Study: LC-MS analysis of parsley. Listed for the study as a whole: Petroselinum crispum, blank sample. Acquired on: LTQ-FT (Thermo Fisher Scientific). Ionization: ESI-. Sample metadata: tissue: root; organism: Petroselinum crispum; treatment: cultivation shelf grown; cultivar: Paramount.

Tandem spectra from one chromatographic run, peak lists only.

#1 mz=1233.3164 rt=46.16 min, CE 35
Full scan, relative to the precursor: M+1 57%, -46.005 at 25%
mz|Height
1216.648|0.703
1215.952|0.783
1214.536|0.114
1211.950|0.811
1190.060|1.000
1153.623|0.517
1081.684|0.778
1075.683|0.074
951.320|0.154
931.554|0.074
792.012|0.115
776.420|0.340
646.253|0.163
594.196|0.224

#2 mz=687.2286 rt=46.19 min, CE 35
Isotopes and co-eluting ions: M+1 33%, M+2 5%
mz|Height
669.333|0.022
657.280|0.029
507.212|0.614
327.237|0.036
311.102|1.000

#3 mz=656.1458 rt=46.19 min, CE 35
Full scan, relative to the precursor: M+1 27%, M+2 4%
mz|Height
612.326|0.020
593.200|1.000
581.246|0.038
566.211|0.022
517.194|0.050
509.605|0.023
494.726|0.037
492.535|0.031
448.527|0.022
447.285|0.138
446.259|0.082
445.454|0.029
443.353|0.027

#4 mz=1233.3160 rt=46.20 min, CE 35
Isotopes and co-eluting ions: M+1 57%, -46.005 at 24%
mz|Height
1218.068|1.000
1191.154|0.120
1163.172|0.257
1142.509|0.250
1114.300|0.277
1073.564|0.505
1036.875|0.134
941.056|0.120
935.087|0.216
917.218|0.155
666.201|0.221
643.477|0.232
624.428|0.229
583.344|0.266
471.199|0.312

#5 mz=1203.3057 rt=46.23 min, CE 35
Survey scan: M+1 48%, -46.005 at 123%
mz|Height
1185.060|0.927
1184.075|1.000
1171.624|0.317
1155.352|0.205
1141.518|0.086
1083.167|0.197
1037.462|0.675
932.453|0.258
902.486|0.376
691.484|0.217
491.311|0.348

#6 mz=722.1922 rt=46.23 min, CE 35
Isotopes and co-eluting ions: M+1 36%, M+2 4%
mz|Height
703.546|0.082
677.347|0.044
593.252|1.000
563.461|0.038

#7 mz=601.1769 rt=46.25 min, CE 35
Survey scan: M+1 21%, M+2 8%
mz|Height
591.561|0.132
582.453|0.149
557.266|1.000
555.289|0.273
539.317|0.390
521.092|0.369
481.409|0.171
474.546|0.208
458.154|0.440
441.252|0.148
425.323|0.645
414.316|0.193
398.049|0.161
389.139|0.166
268.999|0.315
254.010|0.653
253.166|0.452
227.162|0.142

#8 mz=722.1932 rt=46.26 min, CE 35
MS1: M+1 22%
mz|Height
703.564|0.031
677.509|0.024
593.309|1.000
563.433|0.032

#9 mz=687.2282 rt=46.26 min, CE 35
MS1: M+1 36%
mz|Height
658.277|0.056
516.249|0.031
515.183|0.046
508.221|0.564
507.229|0.387
328.295|0.028
312.205|0.397
311.110|1.000

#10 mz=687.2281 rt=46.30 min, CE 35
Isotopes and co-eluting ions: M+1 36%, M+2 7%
mz|Height
658.247|0.033
657.221|0.030
515.333|0.031
508.294|0.528
507.244|0.551
328.206|0.021
327.143|0.042
312.144|0.369
311.087|1.000
296.138|0.032

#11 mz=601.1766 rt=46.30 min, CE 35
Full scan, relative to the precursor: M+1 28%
mz|Height
583.343|0.301
582.733|0.193
563.322|0.524
559.523|0.188
557.201|1.000
521.159|0.215
515.352|0.252
469.213|0.271
446.235|0.169
423.068|0.242
419.241|0.288
417.374|0.287
399.255|0.970
306.035|0.206
297.111|0.181
271.314|0.287
254.018|0.174
253.126|0.542

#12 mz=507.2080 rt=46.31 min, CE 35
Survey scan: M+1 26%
mz|Height
489.442|1.000
471.240|0.089
463.195|0.412
461.039|0.071
447.335|0.567
375.420|0.081
374.325|0.194
373.309|0.082
359.338|0.091
345.342|0.093
331.237|0.269
327.338|0.076
313.356|0.079
311.192|0.427
270.941|0.073
175.112|0.271
160.840|0.139
157.048|0.172

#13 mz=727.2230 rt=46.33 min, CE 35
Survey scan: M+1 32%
mz|Height
709.458|0.345
708.354|0.622
707.752|0.182
696.519|0.126
690.489|0.276
683.233|0.125
682.407|0.088
667.263|0.075
655.103|0.333
648.235|0.136
643.774|0.061
636.632|0.059
580.239|0.100
565.324|0.188
493.271|1.000
475.332|0.187
463.288|0.389
373.199|0.083

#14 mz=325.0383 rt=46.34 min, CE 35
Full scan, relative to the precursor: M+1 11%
mz|Height
245.102|1.000

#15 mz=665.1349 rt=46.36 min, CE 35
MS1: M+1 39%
mz|Height
647.518|0.302
632.261|0.127
629.385|0.081
621.412|0.314
620.328|0.101
618.919|0.125
602.319|0.175
585.360|0.161
579.181|0.087
511.018|0.077
489.397|1.000
484.168|0.079
479.346|0.076
399.356|0.181
373.320|0.092
343.245|0.072
327.231|0.384
299.174|0.121

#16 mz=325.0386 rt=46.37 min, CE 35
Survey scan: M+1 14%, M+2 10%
mz|Height
245.099|1.000

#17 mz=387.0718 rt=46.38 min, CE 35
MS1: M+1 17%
mz|Height
359.196|0.027
343.221|0.029
341.129|0.028
315.131|1.000
283.191|0.022

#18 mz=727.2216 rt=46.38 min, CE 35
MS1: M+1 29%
mz|Height
709.324|0.202
708.285|1.000
705.267|0.045
696.362|0.084
691.289|0.132
690.193|0.166
683.282|0.072
666.406|0.102
654.861|0.210
648.390|0.041
580.598|0.048
565.346|0.136
547.295|0.075
521.411|0.036
503.313|0.036
493.219|0.460
475.267|0.089
463.331|0.133

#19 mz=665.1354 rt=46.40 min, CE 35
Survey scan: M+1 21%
mz|Height
647.321|0.333
646.403|0.070
645.329|0.105
621.292|0.608
607.498|0.064
605.322|0.143
603.483|0.100
537.292|0.091
515.508|0.076
510.797|0.099
502.373|0.203
489.452|1.000
481.490|0.073
471.357|0.150
456.078|0.083
445.285|0.185
337.079|0.167
327.239|0.167

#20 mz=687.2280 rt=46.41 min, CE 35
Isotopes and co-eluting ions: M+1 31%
mz|Height
509.340|0.617
508.240|0.528
507.269|0.260
328.254|0.020
313.149|0.388
312.164|0.740
311.132|1.000
296.119|0.036

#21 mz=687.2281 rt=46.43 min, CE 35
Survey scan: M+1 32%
mz|Height
526.223|0.028
509.251|0.305
508.222|0.689
507.241|0.326
327.227|0.021
313.219|0.207
312.140|0.693
311.116|1.000
297.158|0.021
296.114|0.021

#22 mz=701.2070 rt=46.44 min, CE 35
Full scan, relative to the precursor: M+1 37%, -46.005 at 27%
mz|Height
683.212|0.079
657.273|0.162
641.120|0.031
639.361|0.067
597.180|0.089
539.463|0.021
521.396|0.039
507.255|0.784
493.244|0.047
489.478|0.020
389.120|0.055
311.082|1.000
297.101|0.048

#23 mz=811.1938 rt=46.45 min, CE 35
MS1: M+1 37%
mz|Height
767.225|1.000

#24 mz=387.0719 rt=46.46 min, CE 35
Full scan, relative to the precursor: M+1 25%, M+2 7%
mz|Height
343.171|0.040
315.193|1.000

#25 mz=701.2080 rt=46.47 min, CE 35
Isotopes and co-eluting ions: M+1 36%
mz|Height
683.311|0.022
669.080|0.024
657.263|0.176
639.355|0.031
597.353|0.105
551.105|0.025
507.345|0.916
493.128|0.061
389.192|0.037
341.196|0.021
311.167|1.000
297.175|0.032
295.978|0.020

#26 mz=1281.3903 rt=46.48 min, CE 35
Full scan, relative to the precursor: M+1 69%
mz|Height
1095.352|0.663
946.056|1.000

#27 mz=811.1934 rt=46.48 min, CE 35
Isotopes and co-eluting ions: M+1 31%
mz|Height
767.250|1.000

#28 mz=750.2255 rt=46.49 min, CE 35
mz|Height
687.356|1.000

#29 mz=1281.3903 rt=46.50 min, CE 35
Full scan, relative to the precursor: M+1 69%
mz|Height
1238.524|0.114
1066.121|0.665
793.289|0.733
732.883|1.000
650.544|0.425

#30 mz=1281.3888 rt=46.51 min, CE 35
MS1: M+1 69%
mz|Height
1151.361|0.524
889.624|1.000

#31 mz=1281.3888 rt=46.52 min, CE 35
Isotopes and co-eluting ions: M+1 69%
mz|Height
1264.509|1.000
1252.364|0.703

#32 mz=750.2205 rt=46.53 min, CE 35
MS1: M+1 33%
mz|Height
718.979|0.021
701.335|0.020
687.354|1.000

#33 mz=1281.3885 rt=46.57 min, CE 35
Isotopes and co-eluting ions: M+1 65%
mz|Height
1247.953|0.432
741.127|1.000

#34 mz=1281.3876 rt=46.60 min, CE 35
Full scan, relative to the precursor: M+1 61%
mz|Height
1103.531|0.876
971.613|1.000

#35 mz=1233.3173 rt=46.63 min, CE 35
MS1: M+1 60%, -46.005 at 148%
mz|Height
1188.455|0.515
1050.229|1.000
1041.560|0.594
933.543|0.164
771.510|0.357
742.184|0.647
545.454|0.474
530.218|0.331

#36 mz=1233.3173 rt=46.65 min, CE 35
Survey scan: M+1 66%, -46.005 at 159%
mz|Height
1214.018|0.365
1212.691|0.729
1188.415|0.649
1173.238|0.098
1057.030|0.133
940.451|0.198
939.659|0.421
933.456|1.000
932.026|0.294
931.137|0.065
856.167|0.372
842.217|0.554
839.280|0.637
771.023|0.224
769.927|0.200
649.671|0.219
638.375|0.416

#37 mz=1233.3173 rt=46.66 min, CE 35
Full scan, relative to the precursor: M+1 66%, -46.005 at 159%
mz|Height
1216.312|0.217
1203.721|0.276
1133.608|0.226
1104.435|0.174
1086.560|0.101
1072.146|1.000
1058.172|0.098
1053.391|0.455
955.246|0.228
934.481|0.547
927.506|0.097
798.197|0.159
769.475|0.068
546.204|0.284
545.342|0.314

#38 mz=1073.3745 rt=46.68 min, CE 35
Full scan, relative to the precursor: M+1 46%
mz|Height
1055.266|0.045
1043.139|0.498
1034.468|0.072
1028.811|0.065
773.337|0.430
759.284|0.059
669.818|0.046
479.232|1.000

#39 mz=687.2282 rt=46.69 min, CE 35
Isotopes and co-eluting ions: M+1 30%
mz|Height
525.353|0.041
507.298|0.645
489.314|0.021
327.029|0.021
311.164|1.000

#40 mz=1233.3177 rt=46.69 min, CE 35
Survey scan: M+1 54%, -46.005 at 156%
mz|Height
1192.777|1.000
1190.590|0.321
1189.428|0.258
1149.404|0.255
1112.764|0.718
1105.634|0.178
1083.202|0.269
1057.157|0.205
845.502|0.302
733.188|0.124
623.463|0.257
546.391|0.332
545.335|0.584

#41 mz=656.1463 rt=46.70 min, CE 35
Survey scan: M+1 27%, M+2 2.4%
mz|Height
637.052|0.194
625.491|0.104
610.039|0.149
593.112|0.225
518.363|0.315
493.306|0.103
450.845|0.725
437.328|0.294
343.213|0.184
325.192|0.425
313.236|1.000
297.978|0.222
296.201|0.164
293.160|0.437
227.115|0.273

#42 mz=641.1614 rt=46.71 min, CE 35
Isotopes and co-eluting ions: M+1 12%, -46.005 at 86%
mz|Height
623.280|0.683
621.176|0.880
597.461|1.000
595.652|0.513
569.413|0.204
509.579|0.233
508.451|0.260
464.520|0.261
461.306|0.909
443.100|0.380
422.006|0.316
417.402|0.401
413.386|0.241
399.357|0.215
337.224|0.442
283.156|0.316
222.985|0.354
215.029|0.230

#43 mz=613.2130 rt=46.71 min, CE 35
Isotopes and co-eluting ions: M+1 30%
mz|Height
595.400|0.059
594.585|0.023
569.157|0.050
475.308|0.673
457.342|0.332
439.243|0.042
433.341|0.028
431.277|0.710
413.198|1.000
373.226|0.035
331.063|0.045
323.294|0.026
307.132|0.029
301.312|0.033
275.280|0.037
263.119|0.028
241.134|0.074
199.128|0.540

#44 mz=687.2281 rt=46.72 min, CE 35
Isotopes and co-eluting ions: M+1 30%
mz|Height
657.378|0.046
525.388|0.044
507.220|0.684
489.300|0.021
327.247|0.022
311.079|1.000
295.967|0.026

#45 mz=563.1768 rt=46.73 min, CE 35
mz|Height
519.326|0.023
443.279|0.035
431.181|0.184
387.218|0.026
354.995|0.024
337.242|0.188
325.195|0.054
311.133|0.035
269.127|1.000

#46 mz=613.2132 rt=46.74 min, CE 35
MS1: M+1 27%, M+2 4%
mz|Height
595.107|0.037
569.391|0.041
568.348|0.036
475.252|1.000
457.315|0.573
439.272|0.225
433.271|0.024
431.281|0.668
415.272|0.023
414.080|0.025
413.244|0.996
373.266|0.040
331.298|0.031
325.013|0.023
301.250|0.031
275.281|0.029
241.036|0.090
199.148|0.503

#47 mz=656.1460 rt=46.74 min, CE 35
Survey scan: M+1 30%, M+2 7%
mz|Height
612.238|0.033
595.754|0.065
593.304|1.000
570.088|0.096
567.511|0.110
566.289|0.022
536.371|0.037
526.305|0.031
454.342|0.028
378.224|0.042
345.418|0.039
321.051|0.022
317.213|0.041
312.219|0.061
311.331|0.049
284.183|0.029
273.933|0.031

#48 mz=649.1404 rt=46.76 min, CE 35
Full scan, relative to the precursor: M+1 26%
mz|Height
631.145|0.123
605.240|1.000
575.051|0.124
563.061|0.058
559.432|0.043
547.133|0.229
517.204|0.207
501.153|0.140
487.166|0.107
486.066|0.084
431.367|0.055
428.909|0.058
427.364|0.085
361.366|0.085
356.256|0.061
317.342|0.057
276.100|0.079
240.998|0.045

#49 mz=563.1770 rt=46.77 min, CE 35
mz|Height
519.416|0.036
443.168|0.034
431.184|0.203
387.255|0.023
354.855|0.032
337.242|0.217
325.123|0.052
311.148|0.033
269.029|1.000

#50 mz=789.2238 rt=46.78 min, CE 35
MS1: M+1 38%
mz|Height
771.402|0.206
757.321|0.052
745.065|0.029
742.198|0.025
741.314|0.071
693.294|0.031
665.331|0.066
647.303|0.153
607.232|0.060
593.236|0.711
592.248|1.000
591.236|0.326
563.235|0.028
561.248|0.043
547.174|0.033
417.279|0.328
399.253|0.658
327.178|0.029

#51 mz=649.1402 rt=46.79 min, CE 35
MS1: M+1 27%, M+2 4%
mz|Height
605.190|1.000

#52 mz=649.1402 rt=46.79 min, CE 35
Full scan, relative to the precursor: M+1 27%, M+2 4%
mz|Height
632.315|0.040
631.539|0.034
606.250|1.000
605.075|0.065
516.223|0.046
241.041|0.021

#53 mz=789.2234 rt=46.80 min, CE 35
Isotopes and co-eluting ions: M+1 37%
mz|Height
771.383|0.205
757.082|0.024
741.390|0.072
665.217|0.085
647.362|0.156
607.332|0.036
593.232|0.861
592.247|1.000
591.230|0.281
563.249|0.023
559.244|0.023
547.246|0.033
417.171|0.332
413.232|0.053
399.162|0.684
341.130|0.030
327.166|0.037
285.154|0.050

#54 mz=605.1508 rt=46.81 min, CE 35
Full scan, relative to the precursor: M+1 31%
mz|Height
563.305|0.345
545.243|1.000
269.124|0.030

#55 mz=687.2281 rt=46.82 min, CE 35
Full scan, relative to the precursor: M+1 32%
mz|Height
658.283|0.107
657.245|0.265
525.263|0.051
508.252|0.100
507.239|0.315
464.281|0.022
463.209|0.094
331.255|0.047
312.211|0.160
311.154|1.000

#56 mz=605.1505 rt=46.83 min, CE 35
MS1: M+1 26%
mz|Height
563.244|0.387
545.208|1.000
269.086|0.034

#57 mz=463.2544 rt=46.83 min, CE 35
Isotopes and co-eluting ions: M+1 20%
mz|Height
445.449|0.024
417.353|1.000
241.109|0.083

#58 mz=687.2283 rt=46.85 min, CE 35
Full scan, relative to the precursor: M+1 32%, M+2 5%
mz|Height
658.387|0.233
657.233|0.282
526.336|0.021
525.229|0.022
508.210|0.162
507.259|0.272
464.287|0.031
463.121|0.082
331.236|0.041
312.110|0.219
311.106|1.000

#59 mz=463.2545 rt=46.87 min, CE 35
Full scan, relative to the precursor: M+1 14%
mz|Height
417.293|1.000
241.093|0.109

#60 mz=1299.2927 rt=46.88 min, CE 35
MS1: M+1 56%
mz|Height
1280.192|0.935
1169.259|0.255
741.331|1.000
